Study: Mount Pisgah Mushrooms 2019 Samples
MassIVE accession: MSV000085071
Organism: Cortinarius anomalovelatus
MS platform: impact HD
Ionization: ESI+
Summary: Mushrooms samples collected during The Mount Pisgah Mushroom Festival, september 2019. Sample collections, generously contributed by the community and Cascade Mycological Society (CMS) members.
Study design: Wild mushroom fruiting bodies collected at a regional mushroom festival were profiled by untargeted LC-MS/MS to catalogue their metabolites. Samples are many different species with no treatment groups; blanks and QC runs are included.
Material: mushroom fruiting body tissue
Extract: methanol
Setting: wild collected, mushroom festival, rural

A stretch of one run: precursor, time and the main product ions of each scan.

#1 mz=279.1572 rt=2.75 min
262.1094 71
250.1082 26
208.1161 21
176.0864 24
174.0705 31
173.0612 26
166.0650 128
146.0388 24
144.0582 138
131.0256 23
129.0454 20
121.0579 83
120.0551 999
107.0222 53
103.0266 59
87.0699 28
86.0668 452

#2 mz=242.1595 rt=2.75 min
202.0499 21
201.0475 111
196.1522 22
183.0352 96
146.0947 23
129.0494 61
128.0460 999
124.9975 21
101.0512 43
100.0477 836
86.0670 40
70.0334 109

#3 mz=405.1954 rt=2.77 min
323.1863 70
315.1671 41
314.1641 199
247.0928 146
231.0676 27
230.0650 187
216.1063 51
204.0474 115
186.0717 53
185.0622 63
184.0564 190
175.0744 120
174.0709 999
173.0629 35
172.0552 23
162.0340 30
161.0565 29
160.0539 229
159.0462 40
150.0688 42
146.0372 62
144.0790 30

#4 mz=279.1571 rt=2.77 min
279.1608 101
262.1090 235
235.0797 69
228.0847 162
217.0907 67
208.1140 74
184.0529 96
176.0854 138
174.0690 104
173.0610 133
171.0467 103
166.0643 143
160.0524 65
156.0560 76
155.0492 140
146.0358 93
144.0572 431
120.0551 999
110.0450 92
107.0220 242
105.0422 84
86.0668 700

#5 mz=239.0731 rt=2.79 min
239.0733 384
206.0547 91
205.0511 999
204.0475 148
187.0386 714
186.0334 260
178.0419 68
159.0445 73
158.0381 183
157.0422 93
139.0085 74
138.0041 498
137.0008 430
133.0390 71
128.0429 101
125.0811 85
124.9974 133
120.0547 215
105.0422 105
103.0261 85
100.0467 82
91.0251 78

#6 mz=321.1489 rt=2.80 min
321.1488 999
270.0447 44
269.0421 330
213.0483 50
199.1024 87
198.0966 408
197.0882 113
181.0688 171
177.0707 59
176.0867 174
168.0594 46
158.0624 40
157.0548 41
156.0587 48
146.0369 51
145.0534 90
144.0558 55
143.0495 124
130.0403 290
121.0029 125
118.0390 49
107.0220 169

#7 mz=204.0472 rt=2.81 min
204.0474 494
187.0396 99
186.0355 999
176.0500 63
175.0414 31
174.0348 21
162.0331 90
161.0255 43
158.0382 151
148.0522 41
148.0162 82
140.0262 94
138.0037 56
137.0003 773
134.0363 20
131.0233 28
130.0405 206
127.0137 28
115.0272 23
109.0016 31
103.0267 48
81.0029 56

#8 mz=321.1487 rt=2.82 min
321.1490 999
199.1024 106
198.0966 437
197.0888 134
182.0736 38
181.0686 189
180.0610 33
177.0711 68
176.0867 154
174.0709 35
168.0596 63
162.0698 41
158.0616 47
157.0545 49
146.0372 42
145.0531 101
143.0495 134
131.0446 35
130.0405 305
121.0028 132
118.0392 59
107.0221 189

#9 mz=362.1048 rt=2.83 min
362.1048 847
318.1070 33
317.1007 194
316.0974 999
231.0600 33
208.1155 47
204.0472 53
201.1052 66
186.0361 25
185.0523 35
162.0335 46
160.0537 46
160.0173 31
158.0382 32
86.0667 25

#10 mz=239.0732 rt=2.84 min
239.0760 434
237.1392 317
223.0672 250
220.0506 201
212.0642 641
205.0519 281
204.9931 281
201.0453 199
196.0561 278
192.0833 204
181.0301 245
178.0669 719
161.0009 253
133.0026 261
132.0563 240
124.9988 378
120.0546 999
119.0596 190
115.0264 217
105.0417 426
103.0267 224
91.0254 269

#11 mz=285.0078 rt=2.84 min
269.1214 255
268.1198 999
267.0628 97
254.0857 78
253.0829 511
240.0882 71
226.0892 60
225.0860 499
199.0589 87
198.0602 101
184.0543 60
160.0867 76
160.0544 82
159.0826 526
158.0741 121
155.9896 415
144.0569 110
131.0486 86
130.0405 138
129.9929 58
108.0173 483
92.0205 366

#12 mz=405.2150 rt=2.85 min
403.1809 68
360.1871 71
359.1866 143
260.1346 92
246.1190 386
245.0770 247
236.1329 155
230.1207 67
202.0656 56
199.0683 191
176.0864 88
174.0708 73
174.0349 84
148.0161 89
144.0784 213
130.0615 101
128.0462 88
120.0553 105
117.0285 999
99.0165 82
86.0666 105
84.9987 109

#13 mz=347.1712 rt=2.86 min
204.0570 194
202.0884 203
188.0729 786
184.0764 180
176.0874 90
171.0634 94
170.0602 866
166.0651 147
160.0536 289
157.1107 95
152.0481 388
144.0573 999
142.0624 144
132.0773 105
130.0404 546
124.0498 87
120.0560 161
116.0084 86
110.0437 84
97.9957 88
86.0668 523
72.0486 148

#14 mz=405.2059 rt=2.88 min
403.1806 88
388.2250 143
359.1875 128
314.1640 176
247.0923 125
246.1182 417
245.0773 404
236.1337 344
230.0653 173
204.0475 120
199.0682 348
185.0627 66
184.0560 183
175.0743 111
174.0708 882
174.0355 67
160.0539 230
146.0371 73
130.0618 96
117.0286 999
99.0160 70
84.9987 106

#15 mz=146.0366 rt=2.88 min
146.0398 20
119.0422 62
118.0388 819
117.0311 726
92.0288 96
91.0251 999
90.0176 70
89.0099 32
65.0063 36

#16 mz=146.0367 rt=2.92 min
146.0365 21
119.0423 60
118.0388 664
117.0312 597
92.0288 59
91.0251 999
90.0174 32
89.0095 35
65.0063 37

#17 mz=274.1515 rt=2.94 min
272.1824 408
214.1397 135
212.1470 286
176.0865 768
174.1098 139
162.0342 424
160.0390 674
159.0969 153
144.0576 529
142.0634 374
132.0423 285
128.0094 626
114.0639 140
114.0282 999
112.0509 157
107.0234 142
105.0423 145
102.0272 246
100.0110 572
91.0257 160
86.0667 279
85.9943 357

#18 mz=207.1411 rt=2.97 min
192.0212 76
190.0305 51
164.0197 58
161.0380 82
152.0526 80
148.0843 59
147.0540 58
147.0206 216
146.0365 152
145.0302 63
144.0251 52
134.0366 60
132.0207 88
120.0566 83
120.0180 67
119.0230 152
118.0379 70
107.0221 75
105.0419 202
91.0260 208
77.0084 72
73.0335 999

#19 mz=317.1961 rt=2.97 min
315.1599 591
256.1557 69
216.0855 84
206.0637 60
202.0872 62
201.0842 437
200.0801 70
190.0677 143
188.0515 402
186.0716 84
176.0869 158
174.0718 205
172.0554 90
170.0399 174
169.0795 66
160.0546 233
159.0991 89
158.0958 999
146.0365 89
144.0587 85
102.0267 57
98.0678 197

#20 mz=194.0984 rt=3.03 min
177.0909 131
176.0869 999
159.0586 39
149.0547 38
148.0531 457
147.0557 48
146.0372 224
144.0344 29
135.0435 49
134.0339 32
133.0293 144
131.0511 33
131.0254 154
130.0410 77
121.0382 33
120.0545 89
108.0257 41
107.0221 367
105.0427 107
103.0262 65
91.0237 56
82.0350 56

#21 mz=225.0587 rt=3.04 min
225.0591 283
211.0379 72
210.0351 999
209.0533 341
195.0103 389
193.0296 200
192.0230 586
185.0518 314
182.0376 72
181.0296 377
180.0214 147
176.9990 182
167.0126 462
164.0253 89
163.0179 196
157.0542 74
152.0244 162
151.0165 125
139.0513 72
136.9998 80
135.0200 103
134.0122 77

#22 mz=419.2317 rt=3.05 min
399.1932 213
398.1891 221
314.1648 190
293.0642 145
260.1348 471
236.1338 115
203.0708 123
202.1029 72
202.0679 339
188.0519 127
184.0554 74
176.0868 276
174.0706 93
159.0699 94
144.0784 163
144.0572 125
120.0546 81
118.0327 75
117.0289 999
99.0156 81
86.0666 87
84.9985 103

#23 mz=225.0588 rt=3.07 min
225.0587 311
211.0379 89
210.0346 999
209.0530 150
195.0101 418
193.0297 238
192.0228 588
185.0515 175
181.0295 407
180.0215 125
176.9980 241
167.0127 598
166.0426 66
165.0332 66
164.0249 106
163.0178 224
152.0242 161
151.0163 143
139.0512 70
136.9994 83
135.0198 110
134.0119 89

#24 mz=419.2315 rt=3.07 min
419.2289 20
417.1965 22
261.1385 73
260.1350 499
257.1717 32
242.1227 40
176.0869 41
144.0785 168
144.0595 24
118.0327 61
117.0284 999
99.0157 73
98.0682 46
86.0665 39
84.9984 83

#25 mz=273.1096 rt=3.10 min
255.0986 70
241.0824 94
238.0710 86
224.0729 65
223.0701 574
212.0529 86
206.0422 65
196.0763 191
196.0575 221
195.0728 999
187.0670 103
184.0554 98
174.0584 85
170.0597 110
169.0553 870
168.0593 323
167.0514 76
159.0693 140
144.0580 87
142.0418 108
130.0402 84
118.0269 186

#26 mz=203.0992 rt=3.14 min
155.0382 53
145.0606 75
144.0574 999
143.0493 130
117.0438 108
115.0282 41

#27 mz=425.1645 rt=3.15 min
425.1644 124
407.1535 45
393.1375 43
376.1305 82
375.1259 325
348.1319 73
347.1300 289
319.1330 93
303.1216 80
290.0680 59
272.0979 192
271.0942 999
270.0858 44
253.0831 122
244.0999 54
243.0978 360
243.0640 50
242.0660 100
234.0593 52
230.0519 150
204.0474 160
176.0862 75

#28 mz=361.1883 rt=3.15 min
359.1907 75
273.1110 88
232.0964 131
219.0592 310
212.1840 83
203.0920 108
202.0889 999
185.0816 75
184.0769 642
176.0860 112
168.0815 55
166.0654 430
156.0802 124
146.0366 58
144.0568 131
134.0201 327
132.0778 169
130.0254 86
116.0082 384
98.0683 68
97.9954 122
86.0667 592

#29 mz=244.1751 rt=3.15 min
242.1595 118
211.0689 109
199.1707 131
199.0664 81
198.1664 999
183.1382 88
182.1337 586
180.1532 77
172.0556 278
156.1157 264
156.0613 100
154.0286 85
145.0790 96
144.0574 162
143.0591 65
142.0988 271
129.0462 67
124.0866 110
110.0440 97
95.0576 83
86.0660 64
84.0518 79

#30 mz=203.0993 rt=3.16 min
159.0728 23
155.0379 59
145.0610 107
144.0571 999
143.0500 143
130.0394 22
128.0271 23
127.0293 25
118.0387 22
117.0441 105
115.0278 84
105.0423 29
91.0240 37

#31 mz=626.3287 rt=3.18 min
626.3281 890
624.0313 198
623.0314 774
610.3334 267
608.3156 241
566.3403 377
565.3313 185
564.3256 474
549.3350 235
548.3304 745
547.3197 400
546.3158 999
528.3045 212
500.3110 172
498.2922 382
466.2859 314
465.2734 153
464.2714 458
462.2914 186
420.2803 155
176.0866 134
86.0665 160

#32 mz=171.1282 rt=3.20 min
171.1293 199
89.0415 196
83.0557 183
73.0166 22
72.0129 999

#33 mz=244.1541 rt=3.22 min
244.1530 778
214.1156 574
202.1025 181
201.0958 909
200.0887 763
188.0876 898
186.0724 589
175.0800 278
174.0703 412
173.0629 999
172.0545 738
168.1164 143
160.0540 548
156.1177 178
156.0561 196
146.0370 152
145.0553 188
144.0560 257
110.0448 152
105.0434 276
72.0495 262
70.0335 189

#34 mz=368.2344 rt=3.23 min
368.2344 444
350.2234 113
212.1474 25
197.1182 128
196.1144 999
168.1172 23
150.1055 66
126.0296 82
94.0363 22

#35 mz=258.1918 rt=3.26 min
241.1163 40
224.0747 48
212.1835 89
173.0590 21
172.0554 139
144.0785 102
130.0413 22
123.0549 26
116.0807 97
98.0683 140
89.0128 31
88.0098 999

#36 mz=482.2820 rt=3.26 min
482.2821 999
464.2722 26
439.2918 18
438.2885 78
437.2768 131
436.2757 474
421.2632 30
419.2660 15
418.2639 38
409.2642 15
216.0845 10
176.0868 18
157.0609 11
156.0546 81
112.0596 15
111.0508 13
110.0445 120
95.0319 17

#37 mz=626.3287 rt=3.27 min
626.3284 475
623.0328 207
608.3176 205
566.3421 151
565.3292 150
564.3265 443
549.3351 82
548.3304 298
547.3190 339
546.3158 999
529.3080 82
528.3043 228
500.3076 117
499.2954 167
498.2939 488
466.2845 124
465.2759 129
464.2712 415
462.2929 158
420.2798 104
418.2641 126
403.2536 93

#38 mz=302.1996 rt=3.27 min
302.1996 527
288.1827 39
271.0938 23
270.0862 27
189.0915 110
188.0877 999
187.0766 30
186.0724 289
176.0866 126
175.0792 116
172.0557 38
161.0577 22
160.0540 140
159.0601 29
144.0576 55
130.0405 28

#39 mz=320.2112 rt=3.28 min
303.2033 89
302.1999 518
270.1361 32
206.0997 141
189.0912 122
188.0877 999
187.0757 31
186.0720 245
177.0900 37
176.0866 309
175.0789 103
160.0542 114
159.0583 31
107.0220 52
100.0479 35

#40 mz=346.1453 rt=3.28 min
346.1454 999
344.1304 6
318.1202 31
317.1176 130
316.1056 6
300.1096 19
299.1064 54
298.2247 5
289.0853 18
272.1117 10
271.1099 50
271.0740 10
243.0764 6
215.0650 6
204.0667 13
203.0634 124
176.0865 6
157.0540 13
155.0521 5
144.0575 32
130.0406 18

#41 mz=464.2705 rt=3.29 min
464.2708 999
446.2610 17
421.2812 26
420.2773 103
419.2658 182
418.2641 609
403.2527 21
401.2522 15
400.2526 45
192.1306 18
176.0872 14
165.0704 24
157.0613 35
156.0547 222
147.0573 19
119.0601 16
112.0600 28
111.0495 29
110.0444 348
95.0316 32
93.0154 13
83.0299 15

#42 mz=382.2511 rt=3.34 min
382.2508 373
364.2398 62
266.1613 32
211.1351 125
210.1313 999
182.1335 34
164.1222 160
140.0469 43
94.0366 33

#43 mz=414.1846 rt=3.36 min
414.1845 999
412.2621 30
396.1743 72
370.1912 37
368.1795 22
284.1532 23
267.1286 44
266.1249 260
249.1158 25
248.1136 117
234.0962 89
216.0847 53
188.0881 23
176.0876 23
149.0377 24
144.0583 35
132.0278 21
131.0249 181
107.0219 152
104.0302 28
103.0265 206
79.0240 36

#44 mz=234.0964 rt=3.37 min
234.0964 33
202.0677 87
175.0763 164
174.0707 999
159.0454 26
147.0408 45
146.0746 27
146.0370 483
145.0413 29
133.0279 22

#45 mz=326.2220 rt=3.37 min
324.1841 38
307.1982 36
306.1946 182
295.1302 47
289.1881 34
288.1835 178
282.0904 29
277.0820 43
259.0718 57
241.0599 41
237.1170 34
215.0730 67
214.0691 999
190.1052 40
170.0764 39
168.0795 47
156.1154 42
154.1006 243
144.0584 31
128.1186 42
126.1018 41
105.0413 40

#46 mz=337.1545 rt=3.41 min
273.1346 284
255.1235 340
245.1389 474
231.1220 264
227.1261 444
217.1053 339
213.1105 231
203.0880 304
199.1293 391
199.0937 519
185.1129 620
177.0709 414
175.0796 443
171.0963 908
159.0947 231
159.0591 539
157.0790 999
145.0777 270
143.0621 446
131.0613 374
119.0599 314
105.0429 254

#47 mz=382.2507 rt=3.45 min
382.2509 843
380.1988 68
364.2376 58
284.1714 46
269.1429 133
268.1406 999
251.1318 38
250.1288 288
240.1423 36
223.1352 129
222.1320 705
210.1293 44
208.1526 63
204.1206 100
195.1040 38
176.0854 37
171.0963 34
153.0512 45
152.0485 384
144.0574 62
140.0491 38
105.0432 38

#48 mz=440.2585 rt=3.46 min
440.2588 641
438.2595 238
437.2580 320
422.2517 97
401.2412 81
284.1534 83
269.1425 155
268.1409 999
248.1486 78
244.1746 77
236.1120 195
222.1321 136
214.1623 171
194.0985 118
176.0877 138
167.0862 210
166.0299 85
144.0582 177
139.0882 100
127.0251 455
107.0594 72
81.0138 96

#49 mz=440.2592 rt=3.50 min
440.2588 489
438.2607 53
437.2629 28
423.2532 29
422.2488 96
300.1488 37
277.1060 39
270.1479 33
269.1443 179
268.1409 999
266.1615 40
240.1443 29
237.1159 33
236.1137 159
223.1354 30
222.1329 153
194.0985 108
180.1187 62
176.0872 37
166.0645 39
166.0286 91
144.0579 71

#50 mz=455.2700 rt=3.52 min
455.2684 408
453.2677 94
437.2591 243
436.2278 153
326.2208 251
325.2136 205
308.2117 138
299.1841 377
284.1543 141
283.1526 607
282.1582 93
281.1736 130
265.1408 140
240.1632 153
239.1594 887
222.1324 157
212.1100 89
194.1346 203
170.1329 202
154.1001 364
130.0251 999
86.0302 308

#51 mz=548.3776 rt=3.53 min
548.3777 53
546.3572 45
530.3652 92
528.3497 48
516.1020 55
513.3585 51
512.3547 161
510.3387 48
499.0953 28
498.0905 86
494.3428 62
486.1252 37
472.1077 82
455.1022 80
454.0984 238
430.2723 53
427.1054 62
426.1028 190
390.2409 124
237.1367 136
236.1336 999
176.0865 67

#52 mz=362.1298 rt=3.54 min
362.1293 273
360.2456 280
360.2042 93
236.1334 158
214.0682 316
178.0660 218
177.0885 83
176.0869 999
175.0798 92
174.0353 71
159.0946 79
148.0170 123
146.0352 73
144.0579 199
132.0562 198
131.0250 67
130.0406 85
121.0397 77
107.0581 74
107.0220 80
105.0412 143
103.0271 118

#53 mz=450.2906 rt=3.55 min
450.2910 999
448.3008 21
447.2697 17
432.2786 19
406.2971 46
405.2862 114
405.1737 29
404.2840 334
386.2703 20
310.1541 21
277.2021 16
175.0764 30
157.0626 107
156.0547 344
144.0573 16
139.0517 25
112.0598 32
111.0530 85
110.0444 353
95.0572 18
95.0315 25
83.0558 73

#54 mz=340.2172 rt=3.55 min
340.2176 999
310.1101 36
306.1945 166
288.1836 81
280.1210 36
218.1691 146
217.1657 552
216.1580 59
203.1445 63
202.1408 605
194.0965 38
184.1495 42
182.0983 32
176.0884 48
175.1115 105
174.1071 523
147.0940 62
135.0927 61
121.0754 34
107.0581 33
105.0427 90
93.0411 31

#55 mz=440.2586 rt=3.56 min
440.2583 807
422.2487 52
327.1527 192
326.1494 999
309.1417 46
308.1378 202
290.1259 57
280.1411 177
276.1103 59
263.1323 45
262.1298 216
249.1146 47
248.1132 227
231.1043 53
230.1015 326
225.1431 142
224.1472 53
211.0621 40
210.0589 303
208.1523 58
208.1159 39
178.0298 194

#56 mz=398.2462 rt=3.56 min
396.2646 23
227.1303 127
226.1272 999
208.1159 22
198.1308 120
181.1208 29
180.1183 196
156.0434 96
153.0927 22
152.1205 32
144.0575 21
128.0452 26

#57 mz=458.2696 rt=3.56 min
456.3040 594
456.2706 469
455.2673 392
437.2564 268
326.2214 356
299.1832 274
293.1924 273
284.1380 288
260.1349 863
230.1225 752
214.1272 999
198.0977 275
186.0935 447
182.0976 723
176.0872 495
170.1330 359
148.0380 605
139.0878 672
136.0384 703
130.0250 641
111.0543 266
102.0272 310

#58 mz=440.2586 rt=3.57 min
440.2593 999
438.2432 967
422.2469 101
392.2353 104
327.1530 135
326.1497 727
308.2110 330
308.1377 131
280.1402 124
268.1405 116
262.1294 173
248.1132 179
230.1020 332
225.1442 95
224.1475 189
210.0593 292
208.1157 111
194.0986 589
193.0916 494
179.0739 306
178.0663 271
178.0304 168

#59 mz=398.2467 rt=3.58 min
227.1307 124
226.1276 999
208.1158 23
198.1306 131
181.1219 27
180.1185 168
156.0432 81
152.1217 23
128.0462 22

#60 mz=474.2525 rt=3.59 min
472.2753 758
471.2713 505
410.2472 788
403.2507 344
392.2357 543
331.1889 329
325.2109 318
284.1376 466
256.1585 518
254.1590 816
252.1088 376
239.1305 348
238.1290 816
190.0517 891
176.0869 999
173.0757 317
161.0751 327
157.0615 384
148.0371 490
144.0561 740
102.0259 404
86.0663 610
